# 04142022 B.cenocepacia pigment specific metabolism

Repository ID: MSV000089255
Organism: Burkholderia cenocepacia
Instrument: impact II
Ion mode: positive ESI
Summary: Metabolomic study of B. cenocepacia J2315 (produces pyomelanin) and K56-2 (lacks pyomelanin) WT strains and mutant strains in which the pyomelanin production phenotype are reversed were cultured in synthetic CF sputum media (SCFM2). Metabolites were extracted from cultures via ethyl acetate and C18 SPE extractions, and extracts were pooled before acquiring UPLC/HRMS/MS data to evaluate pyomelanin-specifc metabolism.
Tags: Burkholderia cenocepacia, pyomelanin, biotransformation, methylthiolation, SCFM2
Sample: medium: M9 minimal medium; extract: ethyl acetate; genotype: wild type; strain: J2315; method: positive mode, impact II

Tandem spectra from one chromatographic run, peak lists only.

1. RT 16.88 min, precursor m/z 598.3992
strong (>30%): 598.3952
medium (5-30%): 596.4182 221.1386 133.0856 89.0596
weak (<5%): 177.1120

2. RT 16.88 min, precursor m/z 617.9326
strong (>30%): 617.9296 616.3764 133.0858 89.0597

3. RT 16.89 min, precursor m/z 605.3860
strong (>30%): 605.3859
medium (5-30%): 603.4108 103.0392 89.0595
weak (<5%): 177.1126 133.0868

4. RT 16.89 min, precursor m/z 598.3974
strong (>30%): 598.3960
medium (5-30%): 133.0863 89.0593
weak (<5%): 596.4210 221.1387 177.1133

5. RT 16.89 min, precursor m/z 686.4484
strong (>30%): 686.4476
medium (5-30%): 684.4730 683.9711
weak (<5%): 133.0858 89.0596

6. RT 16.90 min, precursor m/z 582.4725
strong (>30%): 582.4719 368.3525 311.2944 123.1167 103.0390 102.0913 89.0594
medium (5-30%): 580.8956 369.3568 177.1122 133.0849 115.0395 85.1004 80.0545

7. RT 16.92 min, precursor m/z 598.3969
strong (>30%): 598.3960
medium (5-30%): 89.0594
weak (<5%): 596.4212 221.1380 177.1131 133.0855 102.0676

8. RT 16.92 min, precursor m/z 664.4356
strong (>30%): 664.4346
medium (5-30%): 662.4583 661.9563
weak (<5%): 177.1107 133.0860 102.0677 89.0600

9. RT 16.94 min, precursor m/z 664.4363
strong (>30%): 664.4359
medium (5-30%): 662.4583 661.9576
weak (<5%): 89.0593

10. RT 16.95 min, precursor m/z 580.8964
strong (>30%): 580.8950 368.3529 103.0387
medium (5-30%): 123.1166 89.0597

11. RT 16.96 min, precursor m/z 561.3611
strong (>30%): 561.3580
medium (5-30%): 133.0865 124.0803 103.0389 89.0595
weak (<5%): 559.3832 87.0444 85.1010

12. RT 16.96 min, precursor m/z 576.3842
strong (>30%): 576.3821
medium (5-30%): 133.0858 89.0604
weak (<5%): 574.4106 177.1103
